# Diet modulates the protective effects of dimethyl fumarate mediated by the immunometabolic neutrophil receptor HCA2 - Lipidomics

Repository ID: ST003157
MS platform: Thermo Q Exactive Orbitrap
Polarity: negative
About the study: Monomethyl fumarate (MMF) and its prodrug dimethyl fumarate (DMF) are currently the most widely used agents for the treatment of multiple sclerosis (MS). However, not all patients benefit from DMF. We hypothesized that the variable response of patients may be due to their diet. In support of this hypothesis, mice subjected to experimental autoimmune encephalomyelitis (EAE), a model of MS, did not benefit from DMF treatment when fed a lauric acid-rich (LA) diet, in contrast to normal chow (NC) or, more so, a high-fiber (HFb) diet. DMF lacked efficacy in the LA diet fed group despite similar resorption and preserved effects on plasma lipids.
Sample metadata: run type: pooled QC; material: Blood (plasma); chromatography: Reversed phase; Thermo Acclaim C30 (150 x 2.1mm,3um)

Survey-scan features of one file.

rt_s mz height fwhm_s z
1077 773.4968 4.6e4 8 -
1077 884.8223 3.8e4 141 -
1077 678.6430 3.7e4 15 -
1077 1062.7896 3.7e4 32 -
1079 776.5436 1.8e5 12 1
1079 756.6743 8.2e4 14 1
1079 734.8317 6.8e4 59 -
1079 1074.7733 4.5e4 15 1
1081 710.6681 1.6e5 14 1
1081 1004.7711 1.5e5 11 1
1081 924.7100 8.9e4 17 1
1081 746.6465 4.3e4 14 1
1081 938.7947 3.8e4 12 -
1083 884.7234 1.5e5 9 1
1083 838.7173 4.4e4 11 1
1083 711.6687 4.2e4 10 -
1083 352.8542 4.2e4 15 -
1083 758.6095 4.0e4 11 1
1085 887.7273 1.2e5 17 1
1085 1030.7901 4.9e4 13 1
1085 976.7730 4.0e4 17 1
1086 890.6902 1.3e5 19 1
1086 812.6587 6.9e4 11 1
1086 860.6706 3.9e4 7 -
1088 916.7072 1.9e5 21 1
1088 980.7757 8.7e4 16 1
1088 984.6956 3.8e4 20 1
1094 1012.7798 4.6e5 13 1
1094 1080.7661 9.4e4 13 1
1094 1216.7401 4.0e4 13 1
1096 1148.7541 5.2e4 13 1
1098 686.6261 5.6e5 11 1
1098 713.6451 5.2e5 11 1
1098 1038.7942 1.3e5 15 1
1098 666.6443 7.3e4 15 1
1098 812.5548 4.5e4 9 -
1098 792.7131 4.5e4 9 1
1098 1011.7682 4.3e4 15 -
1098 814.5520 4.2e4 9 -
1101 868.7444 1.5e5 11 1
